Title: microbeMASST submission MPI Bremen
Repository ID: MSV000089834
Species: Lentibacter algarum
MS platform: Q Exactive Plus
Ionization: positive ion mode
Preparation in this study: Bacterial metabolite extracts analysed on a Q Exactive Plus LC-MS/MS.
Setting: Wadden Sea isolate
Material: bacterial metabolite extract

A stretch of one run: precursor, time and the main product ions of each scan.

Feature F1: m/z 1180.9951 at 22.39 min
95.925 / 26; 115.086 / 1000; 116.070 / 36; 159.076 / 26; 250.157 / 21; 333.287 / 83; 351.299 / 518; 352.282 / 161; 369.309 / 268; 627.526 / 327

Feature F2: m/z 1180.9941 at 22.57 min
115.086 / 1000; 116.071 / 38; 141.065 / 29; 159.076 / 27; 237.221 / 36; 333.287 / 70; 351.299 / 615; 352.281 / 139; 369.309 / 310; 627.527 / 348

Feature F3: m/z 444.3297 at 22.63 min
67.934 / 50; 71.086 / 56; 165.127 / 134; 261.220 / 198; 289.215 / 1000; 307.225 / 418; 381.262 / 358; 444.336 / 314

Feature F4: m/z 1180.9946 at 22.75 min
115.086 / 1000; 116.070 / 35; 159.076 / 26; 333.290 / 123; 351.299 / 416; 352.282 / 110; 365.316 / 25; 369.310 / 271; 627.528 / 270; 965.084 / 22

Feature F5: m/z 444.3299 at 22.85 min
89.060 / 26; 99.080 / 32; 165.127 / 119; 177.127 / 31; 261.221 / 154; 289.215 / 1000; 307.226 / 266; 363.251 / 90; 381.262 / 406; 444.336 / 55

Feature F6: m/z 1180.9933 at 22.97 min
115.086 / 1000; 116.070 / 41; 159.076 / 49; 333.288 / 47; 351.299 / 477; 352.283 / 129; 365.316 / 50; 369.309 / 264; 383.325 / 51; 627.526 / 317

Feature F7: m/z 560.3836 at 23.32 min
74.097 / 31; 81.070 / 53; 89.059 / 47; 95.085 / 46; 109.101 / 25; 320.223 / 104; 347.138 / 149; 403.201 / 1000; 459.264 / 577; 515.329 / 96

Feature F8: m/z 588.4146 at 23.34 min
74.097 / 1000; 124.006 / 56; 180.138 / 21; 334.240 / 362; 348.250 / 26; 352.251 / 149; 376.251 / 22; 570.450 / 70

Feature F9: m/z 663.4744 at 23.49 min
57.070 / 30; 439.200 / 51; 495.264 / 302; 522.458 / 86; 551.326 / 1000; 607.388 / 512

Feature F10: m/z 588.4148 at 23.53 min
74.097 / 1000; 124.006 / 31; 334.240 / 187; 348.250 / 26; 352.250 / 71; 570.451 / 35

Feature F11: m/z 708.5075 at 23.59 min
439.202 / 64; 495.264 / 545; 551.326 / 1000; 607.388 / 881; 663.450 / 412

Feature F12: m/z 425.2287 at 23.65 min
57.070 / 41; 74.097 / 148; 115.964 / 1000; 133.974 / 224; 156.991 / 60; 157.974 / 37; 195.066 / 85; 209.083 / 36; 215.021 / 97; 217.036 / 45

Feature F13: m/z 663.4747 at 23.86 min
57.070 / 25; 439.202 / 64; 495.264 / 320; 522.458 / 67; 551.326 / 1000; 607.388 / 500

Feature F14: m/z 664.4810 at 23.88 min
57.070 / 34; 439.202 / 31; 440.204 / 53; 495.264 / 128; 496.267 / 316; 523.466 / 64; 551.326 / 240; 552.330 / 1000; 607.389 / 56; 608.392 / 549

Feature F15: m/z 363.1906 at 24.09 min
67.086 / 838; 98.985 / 333; 179.103 / 766; 195.098 / 328; 207.099 / 1000; 236.094 / 172; 251.045 / 171; 265.139 / 728

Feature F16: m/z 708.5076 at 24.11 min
439.201 / 78; 495.264 / 725; 551.326 / 1000; 607.388 / 748; 663.450 / 260

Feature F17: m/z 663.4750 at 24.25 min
57.070 / 25; 439.202 / 73; 495.264 / 393; 522.458 / 66; 551.326 / 1000; 607.388 / 492

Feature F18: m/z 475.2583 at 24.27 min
57.070 / 152; 66.886 / 193; 289.061 / 434; 307.071 / 300; 307.108 / 161; 345.123 / 1000; 363.133 / 854; 363.173 / 215; 401.186 / 755; 419.194 / 669

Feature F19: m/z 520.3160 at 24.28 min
57.070 / 56; 135.117 / 40; 223.206 / 72; 237.220 / 153; 278.137 / 72; 345.123 / 249; 363.133 / 422; 401.186 / 390; 419.196 / 1000; 421.202 / 40

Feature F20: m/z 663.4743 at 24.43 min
57.070 / 31; 439.201 / 88; 495.264 / 433; 522.458 / 64; 551.326 / 1000; 607.388 / 487

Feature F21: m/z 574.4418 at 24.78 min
124.006 / 140; 264.267 / 102; 306.314 / 103; 318.314 / 1000; 320.223 / 60; 334.239 / 729; 336.324 / 144; 352.250 / 285; 556.437 / 154; 574.444 / 297

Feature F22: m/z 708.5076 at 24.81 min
439.202 / 89; 495.264 / 818; 551.326 / 1000; 607.388 / 653; 663.450 / 244

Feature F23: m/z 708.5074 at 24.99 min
439.202 / 102; 495.264 / 852; 551.326 / 1000; 607.388 / 675; 663.451 / 254

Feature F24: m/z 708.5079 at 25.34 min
439.201 / 102; 495.264 / 905; 551.327 / 1000; 607.389 / 627; 663.451 / 200

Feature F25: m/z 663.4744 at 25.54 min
57.070 / 40; 439.201 / 168; 495.264 / 754; 522.458 / 47; 551.326 / 1000; 607.388 / 445

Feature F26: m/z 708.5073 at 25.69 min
439.202 / 117; 495.264 / 1000; 551.326 / 999; 607.388 / 575; 663.450 / 201

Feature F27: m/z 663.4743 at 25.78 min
57.070 / 30; 129.102 / 27; 383.139 / 23; 439.201 / 179; 495.264 / 801; 522.458 / 45; 551.326 / 1000; 607.388 / 445

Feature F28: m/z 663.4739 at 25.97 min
57.070 / 27; 129.102 / 39; 383.140 / 23; 439.201 / 208; 495.264 / 838; 522.457 / 37; 551.326 / 1000; 607.388 / 420

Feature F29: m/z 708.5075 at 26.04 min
439.202 / 111; 495.264 / 993; 551.326 / 1000; 607.388 / 506; 663.449 / 151

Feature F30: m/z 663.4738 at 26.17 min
57.070 / 33; 129.102 / 66; 383.138 / 25; 419.361 / 20; 437.372 / 27; 439.201 / 223; 495.264 / 944; 522.458 / 33; 551.326 / 1000; 607.388 / 445

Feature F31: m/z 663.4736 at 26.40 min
57.070 / 36; 129.102 / 95; 383.138 / 28; 419.360 / 27; 437.371 / 42; 439.201 / 244; 495.264 / 961; 522.458 / 38; 551.326 / 1000; 607.388 / 428

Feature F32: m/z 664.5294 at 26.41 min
57.070 / 46; 129.102 / 89; 439.201 / 121; 440.205 / 194; 495.264 / 379; 496.267 / 902; 551.326 / 255; 552.329 / 1000; 607.389 / 48; 608.392 / 486

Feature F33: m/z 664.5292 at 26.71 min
57.070 / 49; 129.102 / 109; 439.202 / 119; 440.205 / 198; 495.264 / 402; 496.267 / 980; 551.326 / 226; 552.329 / 1000; 607.387 / 57; 608.391 / 452

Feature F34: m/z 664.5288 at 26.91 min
57.070 / 52; 129.102 / 106; 439.201 / 130; 440.205 / 203; 495.264 / 395; 496.267 / 1000; 551.326 / 226; 552.330 / 986; 607.388 / 44; 608.392 / 445

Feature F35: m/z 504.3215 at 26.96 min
79.059 / 23; 146.857 / 22; 193.027 / 20; 347.139 / 130; 403.202 / 1000; 459.262 / 205
